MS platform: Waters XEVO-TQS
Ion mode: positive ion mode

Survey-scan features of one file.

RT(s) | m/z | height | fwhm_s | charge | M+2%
212 | 714.437 | 1.3e8 | 36 | - | -
212 | 714.821 | 1.3e8 | 38 | - | -
212 | 714.757 | 1.3e8 | 38 | - | -
212 | 714.565 | 1.3e8 | 38 | - | -
212 | 714.693 | 1.3e8 | 38 | - | -
212 | 714.629 | 1.3e8 | 38 | - | -
212 | 714.501 | 1.3e8 | 38 | - | -
212 | 714.949 | 1.3e8 | 36 | - | -
212 | 714.885 | 1.3e8 | 38 | - | -
214 | 714.309 | 1.3e8 | 34 | - | -
214 | 714.373 | 1.3e8 | 35 | - | -
214 | 715.141 | 1.3e8 | 33 | - | -
214 | 715.077 | 1.3e8 | 34 | - | -
214 | 715.013 | 1.3e8 | 36 | - | -
215 | 715.653 | 1.2e8 | 27 | - | -
216 | 714.245 | 1.3e8 | 32 | - | -
216 | 715.205 | 1.3e8 | 31 | - | -
216 | 715.269 | 1.3e8 | 30 | - | -
216 | 715.333 | 1.3e8 | 28 | - | -
216 | 715.589 | 1.3e8 | 28 | - | -
216 | 715.525 | 1.3e8 | 27 | - | -
216 | 715.461 | 1.3e8 | 28 | - | -
216 | 715.397 | 1.3e8 | 28 | - | -
216 | 714.181 | 1.3e8 | 28 | - | -
216 | 715.781 | 1.3e8 | 27 | - | -
216 | 715.717 | 1.2e8 | 28 | - | -
216 | 715.845 | 1.2e8 | 27 | - | -
216 | 201.948 | 1.2e8 | 6 | - | -
216 | 715.973 | 1.2e8 | 26 | - | -
216 | 202.012 | 1.1e8 | 6 | - | -
216 | 202.204 | 1.1e8 | 6 | - | -
216 | 201.884 | 1.1e8 | 6 | - | -
216 | 715.909 | 1.1e8 | 28 | - | -
216 | 201.820 | 1.1e8 | 6 | - | -
216 | 202.076 | 1.1e8 | 6 | - | -
216 | 202.140 | 1.1e8 | 6 | - | -
216 | 716.037 | 1.0e8 | 26 | - | -
216 | 202.268 | 1.0e8 | 6 | - | -
216 | 201.692 | 1.0e8 | 5 | - | -
216 | 201.756 | 9.8e7 | 5 | - | -
216 | 202.332 | 8.8e7 | 5 | - | -
216 | 716.101 | 8.4e7 | 27 | - | -
216 | 201.628 | 8.3e7 | 5 | - | -
216 | 714.117 | 7.8e7 | 26 | - | -
216 | 716.165 | 7.6e7 | 25 | - | -
216 | 716.229 | 6.5e7 | 25 | - | -
216 | 716.293 | 5.3e7 | 9 | - | -
216 | 716.357 | 4.2e7 | 6 | - | -
225 | 752.392 | 4.1e7 | 15 | - | -
226 | 752.648 | 3.8e7 | 9 | - | -
226 | 752.456 | 3.6e7 | 10 | - | -
228 | 714.629 | 1.3e8 | 38 | - | -
228 | 714.693 | 1.3e8 | 38 | - | -
228 | 714.821 | 1.3e8 | 38 | - | -
228 | 714.565 | 1.3e8 | 38 | - | -
229 | 714.437 | 1.3e8 | 36 | - | -
229 | 714.757 | 1.3e8 | 38 | - | -
229 | 714.501 | 1.3e8 | 38 | - | -
229 | 714.885 | 1.3e8 | 38 | - | -
229 | 752.328 | 4.6e7 | 14 | - | -
231 | 751.240 | 5.0e7 | 24 | - | -
231 | 459.569 | 4.0e7 | 15 | - | -
231 | 831.247 | 3.7e7 | 7 | - | -
232 | 712.197 | 4.2e7 | 199 | - | -
233 | 326.630 | 4.0e7 | 198 | - | -
233 | 326.694 | 4.0e7 | 13 | - | -
233 | 833.935 | 3.9e7 | 201 | - | -
233 | 326.886 | 3.9e7 | 199 | - | -
235 | 326.566 | 3.9e7 | 14 | - | -
240 | 327.078 | 4.0e7 | 7 | - | -
242 | 327.014 | 3.9e7 | 196 | - | -
243 | 609.213 | 3.6e7 | 11 | - | -
245 | 712.261 | 3.4e7 | 18 | - | -
247 | 834.063 | 3.4e7 | 39 | - | -
249 | 331.431 | 3.8e7 | 8 | - | -
256 | 612.221 | 3.2e7 | 19 | - | -
257 | 240.031 | 3.3e7 | 14 | - | -
259 | 240.223 | 3.5e7 | 39 | - | -
259 | 686.531 | 3.0e7 | 9 | - | -
263 | 331.431 | 3.5e7 | 17 | - | -
264 | 609.213 | 3.4e7 | 11 | - | -
265 | 239.967 | 3.3e7 | 55 | - | -
266 | 362.537 | 3.3e7 | 29 | - | -
266 | 515.701 | 3.1e7 | 14 | - | -
267 | 240.287 | 3.2e7 | 11 | - | -
272 | 712.261 | 3.2e7 | 23 | - | -
272 | 760.329 | 3.2e7 | 31 | - | -
273 | 834.127 | 3.4e7 | 15 | - | -
275 | 535.863 | 3.1e7 | 9 | - | -
276 | 733.959 | 3.1e7 | 10 | - | -
276 | 612.221 | 3.1e7 | 9 | - | -
282 | 612.285 | 3.1e7 | 5 | - | -
285 | 535.735 | 3.1e7 | 11 | - | -
291 | 104.148 | 1.3e8 | 14 | - | -
291 | 104.084 | 1.3e8 | 14 | - | -
291 | 104.020 | 1.3e8 | 14 | - | -
291 | 103.956 | 1.3e8 | 14 | - | -
291 | 103.892 | 1.3e8 | 14 | - | -
291 | 103.764 | 1.3e8 | 14 | - | -
291 | 103.508 | 7.0e7 | 10 | - | -
292 | 104.212 | 1.3e8 | 14 | - | -
292 | 103.828 | 1.3e8 | 14 | - | -
292 | 103.700 | 1.3e8 | 13 | - | -
292 | 104.276 | 1.3e8 | 11 | - | -
292 | 103.636 | 1.3e8 | 11 | - | -
292 | 103.572 | 1.1e8 | 11 | - | -
292 | 104.340 | 1.1e8 | 11 | - | -
293 | 104.404 | 4.9e7 | 8 | - | -
293 | 612.157 | 3.8e7 | 185 | - | -
295 | 609.213 | 4.1e7 | 126 | - | -
298 | 714.373 | 3.1e7 | 14 | - | -
300 | 240.223 | 3.0e7 | 10 | - | -
304 | 686.403 | 3.2e7 | 50 | - | -
305 | 709.061 | 4.1e7 | 17 | - | -
305 | 362.537 | 3.5e7 | 42 | - | -
305 | 834.127 | 3.2e7 | 25 | - | -
305 | 714.437 | 3.0e7 | 11 | - | -
306 | 612.221 | 3.2e7 | 30 | - | -
308 | 240.287 | 3.0e7 | 10 | - | -
309 | 535.671 | 3.0e7 | 13 | - | -
313 | 694.276 | 3.6e7 | 175 | - | -
313 | 240.031 | 3.4e7 | 32 | - | -
315 | 535.735 | 3.0e7 | 35 | - | -
319 | 535.863 | 3.1e7 | 10 | - | -
319 | 760.649 | 3.0e7 | 13 | - | -
320 | 733.511 | 4.8e7 | 180 | - | -
320 | 733.575 | 4.7e7 | 179 | - | -
320 | 733.831 | 4.1e7 | 176 | - | -
320 | 239.903 | 3.2e7 | 38 | - | -
321 | 714.437 | 3.1e7 | 33 | - | -
322 | 239.839 | 3.1e7 | 16 | - | -
323 | 686.531 | 3.0e7 | 16 | - | -
324 | 834.063 | 3.4e7 | 117 | - | -
325 | 239.967 | 3.5e7 | 70 | - | -
327 | 459.633 | 3.1e7 | 16 | - | -
329 | 733.767 | 4.4e7 | 174 | - | -
330 | 733.639 | 4.4e7 | 180 | - | -
330 | 733.703 | 4.2e7 | 178 | - | -
333 | 535.799 | 2.9e7 | 9 | - | -
335 | 733.319 | 5.4e7 | 186 | - | -
337 | 733.895 | 3.7e7 | 170 | - | -
337 | 331.431 | 3.6e7 | 8 | - | -
337 | 686.723 | 2.9e7 | 10 | - | -
337 | 686.595 | 2.8e7 | 11 | - | -
339 | 327.142 | 3.6e7 | 19 | - | -
339 | 240.031 | 3.2e7 | 29 | - | -
343 | 734.023 | 3.3e7 | 27 | - | -
344 | 834.127 | 3.0e7 | 17 | - | -
345 | 760.393 | 3.1e7 | 14 | - | -
345 | 239.839 | 3.0e7 | 18 | - | -
351 | 686.403 | 3.3e7 | 25 | - | -
351 | 240.287 | 3.0e7 | 41 | - | -
352 | 694.212 | 4.6e7 | 196 | - | -
352 | 733.959 | 3.6e7 | 80 | - | -
353 | 240.095 | 3.4e7 | 59 | - | -
353 | 686.659 | 3.1e7 | 19 | - | -
356 | 709.061 | 4.2e7 | 43 | - | -
357 | 686.467 | 2.9e7 | 8 | - | -
360 | 327.142 | 3.5e7 | 69 | - | -
360 | 612.221 | 3.2e7 | 38 | - | -
360 | 714.501 | 3.2e7 | 23 | - | -
362 | 686.595 | 2.9e7 | 9 | - | -
364 | 714.437 | 3.1e7 | 13 | - | -
367 | 487.539 | 3.2e7 | 67 | - | -
368 | 240.223 | 3.4e7 | 78 | - | -
371 | 515.701 | 3.1e7 | 34 | - | -
372 | 327.078 | 3.6e7 | 172 | - | -
372 | 239.903 | 3.4e7 | 31 | - | -
375 | 240.095 | 3.7e7 | 61 | - | -
375 | 714.373 | 2.9e7 | 13 | - | -
376 | 240.287 | 3.0e7 | 10 | - | -
376 | 834.127 | 2.9e7 | 10 | - | -
377 | 733.447 | 5.2e7 | 180 | - | -
377 | 733.383 | 5.1e7 | 180 | - | -
377 | 362.537 | 3.3e7 | 78 | - | -
379 | 686.403 | 3.3e7 | 43 | - | -
380 | 714.565 | 3.3e7 | 56 | - | -
381 | 612.221 | 3.1e7 | 23 | - | -
381 | 239.839 | 3.1e7 | 13 | - | -
383 | 712.261 | 3.6e7 | 122 | - | -
383 | 686.723 | 3.0e7 | 8 | - | -
383 | 326.310 | 3.0e7 | 9 | - | -
384 | 709.061 | 3.3e7 | 15 | - | -
384 | 686.467 | 3.1e7 | 18 | - | -
386 | 714.885 | 2.9e7 | 15 | - | -
389 | 686.531 | 3.1e7 | 30 | - | -
391 | 239.903 | 3.1e7 | 9 | - | -
393 | 834.127 | 3.2e7 | 13 | - | -
394 | 487.539 | 3.5e7 | 31 | - | -
395 | 110.037 | 3.5e7 | 8 | - | -
396 | 240.031 | 3.2e7 | 31 | - | -
396 | 760.521 | 3.1e7 | 14 | - | -
397 | 109.845 | 3.6e7 | 7 | - | -
397 | 109.717 | 3.5e7 | 7 | - | -
397 | 240.223 | 3.2e7 | 30 | - | -
397 | 760.841 | 2.9e7 | 9 | - | -
399 | 109.781 | 3.7e7 | 8 | - | -
399 | 109.973 | 3.5e7 | 7 | - | -
401 | 831.247 | 3.6e7 | 27 | - | -
401 | 760.585 | 3.1e7 | 11 | - | -
